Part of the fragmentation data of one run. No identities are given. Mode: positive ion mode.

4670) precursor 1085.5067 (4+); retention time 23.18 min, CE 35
1045.8589: 23.5
1048.2235: 11.7
1057.1300: 28.2
1359.6702: 11.4
1365.4856: 11.6
1366.1908: 13.3
1371.4996: 63.8
1403.2042: 22.0
1408.9866: 100.0
1409.6188: 41.7

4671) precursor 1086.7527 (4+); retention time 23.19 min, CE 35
1046.4561: 23.4
1050.9897: 16.1
1053.1843: 28.3
1057.5208: 27.7
1365.9030: 22.0
1366.6945: 16.6
1372.0970: 65.9
1403.9150: 23.5
1409.5846: 100.0
1410.3800: 41.6

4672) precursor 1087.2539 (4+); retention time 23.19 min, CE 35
1046.5100: 15.2
1049.2019: 15.4
1051.0027: 19.4
1053.6095: 29.6
1057.9714: 52.2
1366.6959: 21.6
1372.4917: 70.7
1404.2911: 23.0
1409.9479: 100.0
1410.6874: 60.1

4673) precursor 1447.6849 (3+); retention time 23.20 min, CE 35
1322.1161: 6.3
1359.3567: 7.5
1365.3109: 10.4
1371.2874: 15.2
1393.9330: 10.9
1397.2974: 12.9
1399.9302: 20.4
1402.9749: 36.4
1403.6978: 10.1
1408.9631: 100.0

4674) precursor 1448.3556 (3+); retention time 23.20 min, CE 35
1365.8137: 18.6
1371.6788: 32.8
1394.3687: 12.9
1397.5532: 26.5
1398.3256: 9.7
1400.0840: 19.2
1403.2258: 24.3
1403.8630: 38.0
1409.3644: 100.0
1410.1154: 18.9

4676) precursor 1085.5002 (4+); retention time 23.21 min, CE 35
1017.7450: 7.4
1050.0916: 9.3
1052.7014: 20.0
1057.2578: 19.7
1333.7158: 8.4
1354.5172: 7.4
1365.7008: 27.0
1371.5148: 37.6
1403.2622: 19.3
1409.2142: 100.0

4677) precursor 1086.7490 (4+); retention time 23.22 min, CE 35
1046.4078: 14.5
1050.6886: 19.0
1053.3969: 26.4
1057.4150: 18.2
1058.0753: 12.6
1366.2599: 27.0
1372.0302: 70.7
1403.7615: 24.5
1409.4015: 47.4
1410.0350: 100.0

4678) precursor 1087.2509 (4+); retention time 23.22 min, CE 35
1046.4500: 12.8
1050.9963: 14.3
1053.5527: 22.7
1057.7668: 20.5
1367.0143: 12.3
1372.2714: 24.0
1373.0701: 10.4
1404.0468: 9.5
1404.8027: 12.2
1410.2877: 100.0

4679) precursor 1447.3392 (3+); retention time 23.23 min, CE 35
1365.4702: 17.1
1388.4727: 11.8
1393.6030: 13.9
1394.7651: 12.5
1397.1467: 13.9
1397.7739: 29.2
1399.5333: 12.1
1403.2753: 41.9
1403.9800: 12.2
1409.1715: 100.0

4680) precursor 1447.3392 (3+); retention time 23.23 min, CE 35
1359.9421: 9.6
1365.1985: 12.1
1371.1187: 23.1
1393.6138: 23.0
1394.4901: 11.0
1397.0903: 13.6
1399.7140: 13.6
1402.7366: 44.6
1403.3424: 35.5
1408.8433: 100.0

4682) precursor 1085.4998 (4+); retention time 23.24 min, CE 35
1048.5745: 8.9
1050.1462: 12.6
1052.5817: 10.2
1053.3066: 10.1
1057.2173: 15.1
1359.7538: 10.9
1365.6146: 17.7
1371.4803: 31.3
1403.4261: 19.8
1409.1827: 100.0

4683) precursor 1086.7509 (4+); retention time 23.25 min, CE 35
1050.6537: 20.7
1053.2634: 20.6
1057.6172: 23.1
1360.9052: 9.8
1366.3545: 21.0
1372.1281: 42.0
1400.4995: 9.8
1403.8177: 24.7
1404.6426: 13.2
1409.7998: 100.0

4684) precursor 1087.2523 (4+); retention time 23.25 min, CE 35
1051.3008: 14.4
1053.8418: 17.1
1057.8464: 27.4
1366.6921: 28.1
1372.2378: 43.8
1372.9948: 16.5
1404.2931: 21.9
1405.0823: 15.8
1410.2648: 100.0
1411.0074: 19.8

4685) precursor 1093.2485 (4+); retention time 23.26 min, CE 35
1057.4163: 21.3
1059.6494: 18.1
1060.4624: 13.7
1064.4131: 36.2
1375.2355: 22.6
1380.5370: 13.9
1381.2439: 66.9
1413.2981: 21.7
1418.6144: 100.0
1419.2604: 54.5

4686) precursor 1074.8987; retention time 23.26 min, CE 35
734.6409: 24.9
750.6596: 24.4
755.3889: 34.8
823.4430: 69.2
912.4026: 38.2
929.3096: 54.1
1014.5916: 21.3
1031.9590: 91.3
1034.8960: 78.3
1038.2183: 100.0

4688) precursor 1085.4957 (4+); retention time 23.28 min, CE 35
1050.1489: 16.7
1052.5131: 14.4
1057.2268: 26.4
1354.9579: 9.7
1365.8685: 11.8
1370.9969: 12.8
1371.7743: 32.7
1403.1323: 9.0
1403.8677: 18.6
1409.2091: 100.0

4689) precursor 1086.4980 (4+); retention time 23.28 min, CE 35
1046.1744: 12.2
1048.6484: 13.5
1050.6094: 25.3
1057.4890: 27.8
1355.4188: 13.9
1365.8488: 15.9
1371.8835: 50.0
1403.8617: 32.6
1409.1317: 17.6
1409.7874: 100.0

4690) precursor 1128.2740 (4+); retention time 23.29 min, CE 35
1088.3770: 22.3
1091.2810: 11.8
1092.5940: 11.9
1095.4443: 21.7
1099.7817: 27.8
1422.4833: 19.7
1428.2228: 29.5
1460.0870: 16.0
1465.9241: 100.0
1466.7303: 19.8

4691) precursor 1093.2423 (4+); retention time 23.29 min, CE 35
1052.9146: 18.8
1057.2051: 12.5
1059.8202: 32.7
1064.3695: 47.6
1380.7096: 33.8
1381.5010: 25.0
1412.5436: 16.7
1413.2373: 19.5
1418.5145: 100.0
1419.3259: 48.2

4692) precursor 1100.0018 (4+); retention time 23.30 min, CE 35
1060.3805: 11.5
1062.8508: 14.5
1064.3936: 27.1
1067.2743: 35.2
1071.4772: 37.3
1390.2291: 22.4
1390.8408: 28.6
1422.5565: 23.1
1427.9570: 46.4
1428.5609: 100.0

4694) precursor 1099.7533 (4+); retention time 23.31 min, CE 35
1060.4014: 16.4
1062.6378: 14.1
1064.2548: 10.6
1067.2037: 16.3
1071.8394: 11.3
1384.9059: 15.0
1390.2208: 15.3
1390.9385: 29.0
1422.5994: 25.5
1428.4310: 100.0

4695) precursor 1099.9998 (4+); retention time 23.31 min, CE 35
1038.6045: 13.1
1042.9233: 9.5
1060.0052: 10.2
1062.4094: 19.6
1066.8246: 19.1
1071.4338: 25.1
1384.2474: 10.9
1390.2462: 52.8
1422.2112: 20.8
1427.9608: 100.0

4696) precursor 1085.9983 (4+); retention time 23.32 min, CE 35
1046.0464: 10.3
1049.9871: 7.8
1052.8699: 18.1
1057.1641: 19.5
1328.1869: 7.7
1354.3981: 9.2
1365.2115: 15.0
1371.5104: 35.3
1403.4949: 14.1
1409.2489: 100.0

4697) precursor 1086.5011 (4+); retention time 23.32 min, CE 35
1024.8210: 11.9
1050.3607: 17.5
1052.8684: 16.5
1057.6157: 33.3
1354.7665: 11.7
1365.8456: 25.8
1371.8344: 42.0
1404.1046: 25.0
1409.1617: 24.3
1409.7990: 100.0

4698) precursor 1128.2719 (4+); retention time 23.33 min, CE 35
1088.4010: 23.6
1092.6387: 20.8
1095.3821: 28.9
1099.8856: 32.6
1421.9747: 26.5
1428.3264: 56.5
1454.4562: 17.2
1460.2573: 23.3
1465.7279: 100.0
1466.4518: 37.7

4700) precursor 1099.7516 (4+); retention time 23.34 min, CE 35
1062.9382: 9.6
1067.0239: 33.3
1071.5341: 22.2
1346.9971: 7.2
1373.5341: 11.8
1390.4500: 38.0
1414.5558: 8.4
1416.6157: 13.9
1422.1201: 10.5
1428.1680: 100.0

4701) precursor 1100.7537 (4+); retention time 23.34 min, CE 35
1063.1466: 13.7
1067.1326: 7.6
1067.7555: 6.4
1071.7527: 17.5
1379.1110: 6.4
1385.0856: 20.4
1390.9639: 31.8
1417.5054: 7.9
1422.6183: 9.5
1428.6532: 100.0

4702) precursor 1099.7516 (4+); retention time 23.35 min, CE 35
1055.1327: 18.4
1062.1285: 21.2
1066.6182: 34.8
1071.0112: 30.9
1384.2744: 13.1
1389.8348: 56.6
1394.2958: 12.2
1421.7874: 26.9
1427.5057: 100.0
1428.1241: 19.4

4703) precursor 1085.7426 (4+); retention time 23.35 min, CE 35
1046.1759: 8.6
1048.8760: 9.0
1050.3901: 7.7
1052.9552: 15.8
1057.4575: 9.4
1365.8856: 17.0
1371.7433: 40.0
1397.6183: 9.1
1403.2720: 11.2
1409.4645: 100.0

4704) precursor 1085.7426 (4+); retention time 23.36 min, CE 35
1041.4829: 7.2
1049.8691: 17.7
1052.5520: 24.2
1057.1530: 15.4
1359.8226: 9.0
1365.2965: 11.9
1371.0233: 21.5
1371.6637: 10.9
1402.9935: 15.0
1408.8649: 100.0

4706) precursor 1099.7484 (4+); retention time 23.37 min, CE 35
1062.7533: 10.4
1064.4386: 22.0
1067.1404: 20.1
1071.5187: 28.5
1374.0875: 8.2
1378.8555: 10.4
1384.5818: 27.8
1390.4167: 52.9
1422.4006: 17.7
1428.2277: 100.0

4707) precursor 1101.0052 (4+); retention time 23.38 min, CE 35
1063.2568: 27.6
1064.8672: 21.9
1067.4917: 30.0
1071.8744: 39.3
1385.0253: 14.7
1390.7780: 38.9
1391.4879: 24.5
1422.7010: 17.3
1428.4563: 60.4
1429.0585: 100.0

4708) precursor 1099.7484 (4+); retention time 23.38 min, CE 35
1064.3486: 17.9
1066.6707: 14.7
1070.9746: 23.8
1373.5406: 13.5
1378.7279: 11.6
1384.2252: 10.2
1389.8755: 48.9
1416.1107: 7.8
1421.8198: 15.2
1427.7963: 100.0

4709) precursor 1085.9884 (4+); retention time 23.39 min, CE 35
1050.0377: 14.1
1052.6466: 12.2
1056.9568: 35.7
1333.8695: 12.3
1365.5017: 20.6
1371.0126: 23.1
1371.6471: 38.3
1393.9843: 11.6
1403.2284: 27.1
1409.1642: 100.0

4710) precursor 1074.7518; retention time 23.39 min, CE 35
330.1684: 77.3
508.2022: 28.9
794.4459: 26.3
883.3082: 100.0
907.7775: 12.6
913.1581: 24.3
978.6248: 48.3
1024.3503: 51.0
1027.1456: 33.5
1038.5508: 91.0

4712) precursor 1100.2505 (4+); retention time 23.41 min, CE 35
1055.5591: 10.3
1060.0161: 9.7
1062.8033: 14.1
1067.0771: 36.3
1071.3884: 28.7
1384.6940: 14.3
1390.3226: 35.9
1422.1295: 14.6
1422.9083: 11.6
1428.1871: 100.0

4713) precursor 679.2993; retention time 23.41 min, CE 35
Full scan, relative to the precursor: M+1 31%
401.2967: 5.3
464.1541: 17.7
490.1752: 13.0
508.1460: 7.0
522.2310: 31.5
603.2734: 5.5
611.2464: 5.5
629.2219: 11.9
643.1376: 7.7
647.1786: 100.0

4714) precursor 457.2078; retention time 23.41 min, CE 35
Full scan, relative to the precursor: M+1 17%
151.1078: 8.2
163.0951: 5.5
173.1702: 5.7
191.0830: 45.8
209.1591: 100.0
395.1156: 4.2
421.1069: 16.9
438.2999: 8.5
439.0540: 30.6
440.1534: 4.5

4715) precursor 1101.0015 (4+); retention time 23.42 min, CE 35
1060.6548: 13.1
1063.2660: 8.8
1064.7844: 6.5
1067.5093: 14.8
1071.8082: 24.1
1385.3026: 14.2
1390.9343: 30.4
1391.6366: 6.5
1423.0302: 13.2
1428.8589: 100.0

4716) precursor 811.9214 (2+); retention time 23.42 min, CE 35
666.5622: 16.6
680.1732: 29.2
680.9295: 49.4
723.5712: 12.1
736.8439: 70.4
737.5588: 100.0
789.0005: 25.3
794.5289: 8.9
1165.5330: 12.8
1166.5092: 16.1

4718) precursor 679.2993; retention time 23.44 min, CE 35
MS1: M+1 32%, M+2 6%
401.2193: 4.5
464.2624: 15.5
490.1355: 13.6
508.1349: 7.9
522.1480: 31.9
603.2036: 4.7
611.2119: 6.7
629.1802: 13.3
643.0869: 7.3
647.1436: 100.0

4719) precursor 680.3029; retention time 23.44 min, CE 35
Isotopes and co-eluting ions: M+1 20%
465.2645: 11.9
490.2438: 4.1
491.2873: 11.3
509.2102: 5.4
522.0754: 6.1
523.1777: 24.6
612.1940: 5.3
630.3272: 10.7
644.1575: 8.0
648.1515: 100.0

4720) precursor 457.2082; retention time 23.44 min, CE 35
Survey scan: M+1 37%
133.0387: 3.9
147.1184: 4.9
150.9559: 5.1
173.2141: 6.3
209.1261: 100.0
295.2297: 4.5
421.1531: 23.0
429.4843: 5.0
438.9498: 61.7
440.0354: 9.0

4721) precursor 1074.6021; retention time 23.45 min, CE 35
390.0669: 5.4
438.4932: 9.7
545.4551: 6.3
793.1656: 18.8
829.5659: 17.7
855.5428: 15.7
857.2517: 8.6
912.7103: 100.0
954.3444: 4.4
969.0027: 45.9

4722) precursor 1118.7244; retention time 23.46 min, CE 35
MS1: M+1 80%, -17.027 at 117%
777.4796: 18.1
795.5563: 74.2
888.1830: 100.0
957.8966: 57.0
1030.3718: 52.0
1073.5608: 81.8
1074.8549: 57.2
1100.9480: 31.3

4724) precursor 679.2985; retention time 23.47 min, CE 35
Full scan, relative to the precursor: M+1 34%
401.2074: 4.9
464.1898: 17.2
490.1404: 14.4
508.0281: 8.5
522.1577: 32.8
603.2047: 5.0
611.2175: 7.6
629.1618: 13.2
643.1513: 6.7
647.1805: 100.0

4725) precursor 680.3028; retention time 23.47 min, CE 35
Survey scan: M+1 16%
464.0694: 4.8
465.2034: 11.5
491.1708: 10.8
509.1483: 7.7
522.2567: 7.2
523.1699: 22.5
612.1315: 5.5
630.1447: 12.9
644.1326: 8.9
648.1341: 100.0

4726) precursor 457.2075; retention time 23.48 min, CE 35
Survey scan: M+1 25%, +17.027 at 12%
133.1385: 3.3
151.1516: 5.7
191.1610: 32.4
209.2183: 29.6
295.2164: 3.1
395.1745: 2.3
403.1792: 3.4
421.1059: 26.1
438.9654: 100.0
439.9893: 4.7

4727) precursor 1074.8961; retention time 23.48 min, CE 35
456.4774: 16.6
584.2092: 28.1
746.5934: 23.3
827.5620: 39.5
848.7865: 6.8
882.5427: 15.1
1012.3162: 8.7
1051.6486: 22.7
1052.9585: 100.0
1056.0552: 8.8

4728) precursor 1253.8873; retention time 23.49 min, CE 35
1081.7231: 6.0
1142.1951: 15.9
1170.0546: 100.0
1170.8059: 5.6
1173.0554: 9.3
1188.3855: 18.1
1189.0063: 11.5
1224.8491: 7.2
1225.5149: 5.2
1226.5691: 4.5

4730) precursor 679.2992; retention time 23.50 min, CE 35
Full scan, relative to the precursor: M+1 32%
401.2202: 4.9
464.1904: 14.3
490.2152: 14.4
508.0495: 8.0
522.1724: 32.2
603.2142: 4.3
611.1882: 5.5
629.2724: 11.5
643.1545: 6.1
647.2026: 100.0

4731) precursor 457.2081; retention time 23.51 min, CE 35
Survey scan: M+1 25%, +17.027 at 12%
133.1574: 7.7
191.2157: 37.7
209.0135: 18.8
375.7594: 2.8
395.1071: 2.4
420.3010: 3.6
421.1284: 25.8
438.3235: 12.7
439.0701: 100.0
440.1607: 5.7

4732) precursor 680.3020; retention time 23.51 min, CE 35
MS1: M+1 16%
465.1949: 11.3
490.0684: 4.3
491.2390: 11.1
509.0654: 5.6
522.2508: 10.2
523.1219: 23.4
612.3412: 4.3
630.1255: 14.4
644.2681: 7.7
648.2263: 100.0

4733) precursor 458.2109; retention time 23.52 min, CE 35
191.1651: 18.5
192.1445: 28.6
209.1459: 11.3
210.1113: 9.7
296.1178: 8.9
377.2584: 17.9
405.1102: 11.8
422.0332: 22.8
440.0288: 100.0
448.4722: 11.0

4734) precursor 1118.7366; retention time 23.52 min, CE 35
691.3005: 47.5
956.2184: 48.3
1008.2849: 55.2
1030.5480: 53.9
1058.1735: 40.8
1061.2035: 52.1
1073.5312: 47.5
1074.2842: 54.0
1090.1401: 100.0
1101.8250: 52.1

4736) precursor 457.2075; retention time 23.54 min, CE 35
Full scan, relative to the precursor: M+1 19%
191.1054: 34.7
209.0923: 14.4
413.9696: 2.8
415.1663: 2.0
420.9678: 15.9
439.0038: 100.0
440.1988: 2.1

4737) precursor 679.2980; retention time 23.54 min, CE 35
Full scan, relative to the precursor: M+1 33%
401.1748: 5.1
464.2301: 15.9
490.1691: 14.8
508.1082: 11.2
522.1729: 31.4
603.2783: 5.0
611.2277: 5.2
629.2617: 12.3
643.1270: 7.9
647.1573: 100.0

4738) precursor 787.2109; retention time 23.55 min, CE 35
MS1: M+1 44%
293.0010: 28.8
333.1310: 100.0
553.9604: 10.6
617.2542: 10.3
624.8461: 15.3
672.7277: 18.7
768.7105: 35.8
769.4603: 10.4
772.5648: 47.2
775.1146: 14.7

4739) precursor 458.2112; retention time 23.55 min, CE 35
209.1632: 14.8
210.2208: 12.5
283.2612: 8.3
370.4246: 10.2
398.7155: 9.7
422.1321: 14.4
440.0716: 100.0
440.9776: 10.3
443.4526: 11.2
445.4756: 10.5

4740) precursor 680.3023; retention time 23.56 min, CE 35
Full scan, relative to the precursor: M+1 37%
464.2168: 6.1
465.2097: 11.5
490.1978: 7.6
491.2335: 12.5
509.1129: 7.0
522.3961: 10.8
523.2267: 25.1
630.2509: 18.3
647.7274: 20.8
648.3451: 100.0

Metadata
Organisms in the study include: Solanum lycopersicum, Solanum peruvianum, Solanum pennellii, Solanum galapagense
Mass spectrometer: LTQ-FT (Thermo Fisher Scientific)
This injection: cultivar: LA0372; organism: Solanum peruvianum; tissue: fruit
Title: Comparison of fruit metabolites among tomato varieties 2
